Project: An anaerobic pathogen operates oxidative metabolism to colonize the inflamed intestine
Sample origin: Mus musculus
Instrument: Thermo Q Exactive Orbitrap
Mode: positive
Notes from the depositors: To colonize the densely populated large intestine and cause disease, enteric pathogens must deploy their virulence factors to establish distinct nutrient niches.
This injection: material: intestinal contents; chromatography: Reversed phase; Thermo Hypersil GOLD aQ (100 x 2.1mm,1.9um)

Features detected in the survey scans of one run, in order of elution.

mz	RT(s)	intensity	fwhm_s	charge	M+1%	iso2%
546.3085	898	8.5e5	3	1	31	6
118.0859	898	2.3e6	1	-	-	-
84.0811	900	8.8e6	1	-	-	-
84.0811	902	7.6e6	1	-	-	-
84.0811	903	8.1e6	2	-	-	-
118.0860	903	2.4e6	3	-	-	-
84.0811	903	8.2e6	1	-	-	-
391.2834	905	3.5e6	2	1	26	3
347.2785	905	1.1e6	2	1	18	-
74.0962	907	1.0e6	2	-	-	-
548.3241	908	8.3e5	3	1	25	6
74.0962	908	1.1e6	4	-	-	-
83.0607	908	1.9e6	7	-	-	-
343.2948	909	3.4e6	3	1	19	2
118.0859	909	2.5e6	4	-	-	-
230.2475	909	1.4e6	2	1	14	-
357.2779	910	2.6e6	2	1	25	3
84.0811	912	8.5e6	1	-	-	-
118.0859	912	2.5e6	1	-	-	-
74.0962	912	1.1e6	1	-	-	-
84.0811	912	8.2e6	1	-	-	-
84.0811	913	8.7e6	2	-	-	-
290.2683	913	7.3e6	3	1	16	1
74.0962	914	1.1e6	2	-	-	-
281.2469	914	7.8e5	3	1	19	-
317.2680	914	1.4e6	3	1	19	2
299.2574	914	8.2e5	3	1	18	-
80.0496	915	8.8e5	4	-	-	-
83.0607	916	2.1e6	7	-	-	-
432.2372	916	1.7e6	2	1	27	4
404.2059	916	1.5e6	3	1	24	3
74.0963	916	1.1e6	8	-	-	-
118.0859	916	2.5e6	2	-	-	-
357.2779	916	2.2e6	3	1	25	3
375.2885	916	1.6e6	3	1	25	3
413.2653	916	2.8e6	2	1	27	4
408.3100	916	1.7e6	3	1	28	3
373.2729	916	7.8e5	3	1	26	3
436.3413	916	2.8e6	3	1	27	4
87.0807	917	8.4e5	7	-	-	-
80.0496	917	9.2e5	6	-	-	-
90.5261	918	8.2e5	40	-	-	-
288.2527	919	8.9e5	3	1	16	-
84.0810	922	8.4e6	1	-	-	-
501.3204	922	2.0e6	3	1	32	5
84.0812	922	8.3e6	1	-	-	-
87.0809	922	7.7e5	2	-	-	-
80.0498	923	8.4e5	2	-	-	-
84.0812	924	8.9e6	2	-	-	-
74.0964	924	1.1e6	4	-	-	-
80.0498	925	8.6e5	3	-	-	-
200.2374	925	8.1e5	3	1	14	-
87.0809	926	8.3e5	11	-	-	-
336.1805	926	2.0e6	3	1	20	2
364.2118	926	1.4e6	3	1	21	2
319.1541	926	1.2e6	3	1	20	-
118.0863	926	2.0e6	2	-	-	-
83.0609	927	2.0e6	2	-	-	-
118.0862	928	2.3e6	2	-	-	-
488.2757	928	2.0e6	3	1	28	-
118.0862	929	2.3e6	2	-	-	-
83.0609	929	2.0e6	3	-	-	-
84.0812	932	8.3e6	2	-	-	-
118.0862	932	2.1e6	2	-	-	-
118.0863	932	2.1e6	2	-	-	-
172.1697	932	7.9e5	3	1	11	-
84.0813	933	8.8e6	2	-	-	-
74.0964	933	1.2e6	8	-	-	-
83.0609	933	1.9e6	3	-	-	-
83.0609	934	1.8e6	1	-	-	-
84.0812	935	8.9e6	1	-	-	-
357.2787	935	3.6e6	6	1	26	3
118.0862	935	2.3e6	5	-	-	-
214.2530	935	1.4e6	3	1	17	-
74.0964	936	1.3e6	3	-	-	-
83.0609	936	2.1e6	3	-	-	-
375.2894	938	1.9e6	3	1	25	4
83.0609	938	2.2e6	9	-	-	-
74.0964	938	1.5e6	7	-	-	-
118.0862	938	2.4e6	3	-	-	-
360.3107	938	1.4e6	2	1	22	-
315.2530	938	1.1e6	3	1	20	-
272.2584	939	1.4e6	3	1	17	-
80.0498	939	9.3e5	5	-	-	-
84.0813	941	8.5e6	1	-	-	-
118.0862	942	2.2e6	2	-	-	-
230.2480	943	6.7e6	3	1	0	1
231.2513	943	9.8e5	3	-	-	-
87.0809	945	8.3e5	3	-	-	-
84.0813	945	8.2e6	1	-	-	-
118.0862	945	2.0e6	2	-	-	-
74.0964	946	1.4e6	1	-	-	-
90.5262	947	8.4e5	7	-	-	-
118.0862	948	2.4e6	3	-	-	-
74.0964	948	1.7e6	4	-	-	-
437.3454	948	3.4e6	4	-	-	-
413.2660	949	6.4e6	4	1	26	4
355.2630	949	4.2e6	3	1	27	3
83.0609	949	2.8e6	5	-	-	-
309.2575	949	1.0e6	2	1	23	-
88.7304	949	9.6e5	2	-	-	-
97.8194	949	8.8e5	3	-	-	-
827.6225	949	8.6e5	4	1	33	-
888.5205	949	7.0e6	3	1	50	-
118.0861	949	2.4e6	2	-	-	-
781.5608	949	7.6e5	2	1	55	15
826.6189	950	1.6e6	4	-	-	-
92.0372	950	8.3e5	35	-	-	-
498.2437	950	1.1e6	5	1	26	-
87.0808	950	9.4e5	7	-	-	-
80.0498	950	1.1e6	8	-	-	-
84.0812	951	8.5e6	1	-	-	-
74.0964	951	1.7e6	3	-	-	-
118.0862	952	2.6e6	2	-	-	-
80.0498	952	9.8e5	3	-	-	-
84.0813	952	8.9e6	1	1	0	-
84.0813	954	7.6e6	1	-	-	-
74.0964	954	1.4e6	2	-	-	-
87.0808	955	8.1e5	3	-	-	-
83.0609	956	2.0e6	3	-	-	-
83.0609	957	2.5e6	3	-	-	-
80.0498	957	1.0e6	4	-	-	-
411.2504	957	2.8e6	3	1	25	5
799.5118	957	2.7e6	2	1	49	14
371.2580	957	2.6e6	2	1	27	3
74.0964	957	1.7e6	3	-	-	-
496.2281	957	1.1e6	3	1	25	5
884.4895	957	9.8e5	2	1	49	16
118.0862	958	2.4e6	4	-	-	-
74.0964	958	1.8e6	2	-	-	-
87.0809	958	9.4e5	13	-	-	-
90.5262	958	8.7e5	3	-	-	-
80.0498	959	9.8e5	6	-	-	-
84.0812	959	8.7e6	2	1	7	-
74.0964	962	1.7e6	3	-	-	-
84.0812	962	8.2e6	2	-	-	-
469.3313	963	1.2e6	2	1	31	5
84.0813	963	8.0e6	1	-	-	-
118.0862	963	2.2e6	3	-	-	-
84.0812	963	8.3e6	1	-	-	-
74.0964	964	1.7e6	2	-	-	-
118.0862	965	2.1e6	3	-	-	-
373.2737	965	1.1e6	4	1	25	4
74.0964	965	1.8e6	5	-	-	-
84.0812	967	8.9e6	3	1	5	-
83.0609	967	2.1e6	2	1	1	-
460.2693	967	7.8e5	3	1	27	5
84.0812	968	8.3e6	2	-	-	-
90.5262	969	8.1e5	12	-	-	-
84.0812	969	7.7e6	1	1	6	-
84.0812	970	7.6e6	1	1	6	-
83.0609	970	2.0e6	6	-	-	-
84.0813	971	7.1e6	1	-	-	-
74.0964	971	1.5e6	2	-	-	-
84.0812	973	7.8e6	3	-	-	-
74.0964	973	1.9e6	4	-	-	-
118.0862	973	2.3e6	4	-	-	-
84.0813	974	7.5e6	1	-	-	-
302.3053	974	3.0e6	3	1	18	2
84.0812	975	8.4e6	2	-	-	-
74.0964	976	1.8e6	2	-	-	-
83.0609	976	2.0e6	2	-	-	-
84.0812	977	8.3e6	2	-	-	-
74.0964	977	1.7e6	1	-	-	-
84.0813	978	8.5e6	1	1	0	-
87.0808	978	8.5e5	4	-	-	-
84.0812	978	8.4e6	2	1	0	-
80.0498	978	1.1e6	22	-	-	-
84.0813	979	8.4e6	1	1	0	-
83.0609	979	1.9e6	1	-	-	-
118.0862	979	2.1e6	5	-	-	-
318.3003	979	7.9e5	3	1	21	-
90.5262	979	7.7e5	26	-	-	-
84.0812	979	8.0e6	1	-	-	-
74.0964	980	1.8e6	3	-	-	-
84.0812	981	7.8e6	1	-	-	-
84.0812	981	7.5e6	2	-	-	-
83.0609	981	2.1e6	4	-	-	-
74.0964	983	1.8e6	3	-	-	-
84.0813	983	7.0e6	1	-	-	-
84.0813	984	7.0e6	1	-	-	-
83.0609	984	1.9e6	2	-	-	-
74.0964	984	1.8e6	1	-	-	-
84.0812	985	8.1e6	3	-	-	-
87.0809	985	7.9e5	2	-	-	-
118.0862	985	2.2e6	1	-	-	-
74.0964	985	1.9e6	2	-	-	-
118.0862	986	2.2e6	1	-	-	-
288.2534	987	2.0e6	3	1	17	1
74.0964	987	1.8e6	2	-	-	-
371.3269	987	1.3e6	3	1	23	2
357.2788	987	7.7e5	3	1	28	4
84.0813	987	7.8e6	2	-	-	-
84.0813	988	8.0e6	2	-	-	-
118.0862	988	2.1e6	3	-	-	-
83.0609	989	2.1e6	3	-	-	-
118.0863	990	1.9e6	2	-	-	-
87.0809	990	8.2e5	6	-	-	-
83.0609	990	1.9e6	2	1	1	-
74.0965	991	1.9e6	3	-	-	-
